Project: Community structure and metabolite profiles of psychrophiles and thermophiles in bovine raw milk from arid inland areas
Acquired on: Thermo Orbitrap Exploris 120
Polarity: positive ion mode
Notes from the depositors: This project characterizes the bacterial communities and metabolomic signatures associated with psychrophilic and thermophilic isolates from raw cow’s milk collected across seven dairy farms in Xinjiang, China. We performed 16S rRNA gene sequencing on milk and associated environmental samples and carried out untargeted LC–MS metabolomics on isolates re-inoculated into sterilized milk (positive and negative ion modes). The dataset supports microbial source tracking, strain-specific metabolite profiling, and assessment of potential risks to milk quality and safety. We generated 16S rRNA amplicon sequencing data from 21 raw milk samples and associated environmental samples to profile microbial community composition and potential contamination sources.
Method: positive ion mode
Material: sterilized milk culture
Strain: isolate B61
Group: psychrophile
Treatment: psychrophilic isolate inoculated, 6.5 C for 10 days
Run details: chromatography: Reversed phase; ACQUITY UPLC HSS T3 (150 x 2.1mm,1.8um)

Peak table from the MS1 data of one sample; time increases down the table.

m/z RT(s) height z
811.604 406 1.2e5 -
291.230 406 1.1e5 -
756.556 406 1.1e5 -
303.007 406 4.1e5 -
420.088 406 3.0e5 -
851.021 406 2.4e5 -
498.267 406 2.0e5 -
207.072 406 1.9e5 -
864.014 406 1.9e5 -
702.508 406 1.7e5 -
613.402 406 1.6e5 -
223.097 406 1.4e5 -
301.076 406 1.3e5 -
670.177 406 1.3e5 -
147.117 406 1.1e5 -
445.196 407 4.0e5 2
274.053 407 3.2e5 -
203.180 407 2.7e5 -
750.550 407 2.0e5 -
465.313 407 1.8e5 -
520.140 407 1.5e5 -
720.465 407 1.4e5 -
315.196 407 1.2e5 -
143.002 407 1.1e5 -
359.070 407 4.3e5 -
152.007 407 4.0e5 -
926.709 407 2.0e5 -
518.781 407 2.0e5 -
790.629 407 1.9e5 -
824.658 407 1.8e5 -
297.243 407 1.8e5 -
489.314 407 1.7e5 -
788.670 407 1.7e5 -
121.029 407 1.6e5 -
261.980 407 3.9e5 -
228.583 407 3.2e5 -
503.280 407 2.1e5 -
200.552 407 1.9e5 -
783.573 407 1.8e5 -
847.017 407 1.8e5 -
387.131 407 1.4e5 -
509.586 407 1.4e5 -
209.070 408 2.0e5 -
301.142 408 1.9e5 -
454.338 408 1.9e5 -
248.148 408 1.5e5 -
110.518 408 1.1e5 -
728.404 408 1.9e5 -
850.222 408 1.7e5 -
801.621 408 1.4e5 -
434.306 408 1.1e5 -
676.499 408 4.2e5 -
262.253 408 4.2e5 -
558.438 408 2.8e5 1
852.406 408 2.5e5 -
847.812 408 2.3e5 -
729.413 408 2.0e5 -
802.688 408 1.8e5 -
407.347 408 1.5e5 -
843.612 408 1.5e5 -
600.469 408 1.3e5 -
609.341 408 2.5e5 -
340.394 408 2.1e5 -
537.536 408 2.0e5 -
858.625 408 1.8e5 -
670.635 408 1.7e5 -
512.416 408 1.6e5 -
341.306 408 1.5e5 -
541.122 408 1.2e5 -
686.478 408 1.2e5 -
915.788 408 1.1e5 -
610.218 408 1.0e5 -
398.401 408 1.0e5 -
414.381 408 1.0e5 -
727.401 409 4.1e5 -
682.635 409 2.5e5 1
123.092 409 1.6e5 -
183.989 409 1.4e5 -
847.218 409 2.6e5 -
781.562 409 1.9e5 -
862.032 409 1.7e5 -
742.197 409 1.6e5 -
843.413 409 1.5e5 -
940.476 409 1.3e5 -
864.218 409 1.3e5 -
321.316 409 1.2e5 -
287.141 409 1.2e5 -
399.266 409 3.7e5 -
672.468 409 3.4e5 -
339.209 409 2.6e5 -
385.333 409 1.9e5 -
720.465 409 1.5e5 -
109.524 409 1.3e5 -
746.567 409 1.3e5 -
182.962 409 1.2e5 -
542.515 409 1.2e5 -
100.012 409 1.1e5 -
444.324 410 2.4e5 -
495.205 410 2.0e5 -
427.471 410 1.7e5 -
445.121 410 1.5e5 -
235.170 410 4.4e5 -
421.249 410 3.4e5 -
810.601 410 2.4e5 -
847.617 410 1.8e5 -
847.018 410 1.7e5 -
316.285 410 1.2e5 -
346.750 410 1.2e5 -
681.522 410 1.1e5 -
130.050 410 1.6e5 -
496.421 410 1.1e5 -
364.204 410 4.1e5 2
655.476 410 3.0e5 -
321.167 410 2.6e5 -
768.555 410 1.7e5 -
303.181 411 4.6e5 -
426.468 411 4.5e5 -
354.410 411 2.7e5 -
840.207 411 2.6e5 -
124.091 411 2.5e5 -
343.149 411 2.3e5 -
326.197 411 1.9e5 -
722.481 411 1.9e5 1
534.826 411 1.2e5 -
396.371 411 1.1e5 -
816.649 411 2.2e5 -
265.253 411 1.7e5 -
780.555 411 1.1e5 -
365.136 411 1.0e5 -
116.071 411 1.2e5 -
349.274 412 2.6e5 -
343.212 412 2.0e5 -
278.248 412 1.9e5 -
365.194 412 1.7e5 -
784.585 412 1.5e5 -
382.442 412 1.5e5 -
701.508 412 1.4e5 -
239.149 412 1.3e5 -
912.635 412 1.1e5 -
884.734 412 1.1e5 -
621.711 412 1.1e5 -
393.241 412 1.0e5 -
666.465 412 2.8e5 -
852.807 412 2.3e5 -
848.802 412 2.1e5 -
111.969 412 2.0e5 -
814.635 412 1.6e5 -
512.416 412 1.6e5 -
938.782 412 1.5e5 -
102.128 412 1.4e5 -
534.423 412 1.3e5 -
738.625 412 1.2e5 -
122.964 412 1.1e5 -
112.967 412 9.4e4 -
381.410 412 2.5e5 -
843.814 412 2.3e5 -
180.990 412 2.1e5 -
615.495 412 1.9e5 -
375.121 412 1.6e5 -
181.989 412 1.5e5 -
263.237 412 1.1e5 -
778.564 412 2.1e5 -
475.328 412 1.9e5 -
546.489 412 1.6e5 -
363.196 412 1.6e5 -
112.520 412 1.3e5 -
110.518 413 1.9e5 -
367.246 413 3.7e5 -
538.166 413 2.9e5 -
122.097 413 1.7e5 -
654.640 413 1.5e5 -
137.988 413 1.4e5 -
694.529 413 1.3e5 -
732.554 413 1.3e5 -
763.220 413 1.3e5 -
548.863 413 1.3e5 -
399.309 413 1.2e5 -
257.267 414 1.6e5 -
887.680 414 1.6e5 -
374.306 414 1.3e5 -
139.964 414 1.3e5 -
330.301 414 2.2e5 -
658.511 414 1.8e5 -
541.123 414 1.7e5 -
321.316 414 1.6e5 -
327.253 414 1.4e5 -
914.780 414 2.3e5 -
341.306 414 1.4e5 -
817.781 414 1.3e5 -
140.962 414 1.2e5 -
707.464 414 1.2e5 -
244.264 414 1.1e5 -
684.243 414 1.1e5 -
153.091 414 3.8e5 -
492.294 414 2.2e5 -
539.129 414 2.1e5 -
365.211 414 2.0e5 -
125.095 414 1.8e5 -
223.064 414 1.6e5 -
429.090 414 1.6e5 -
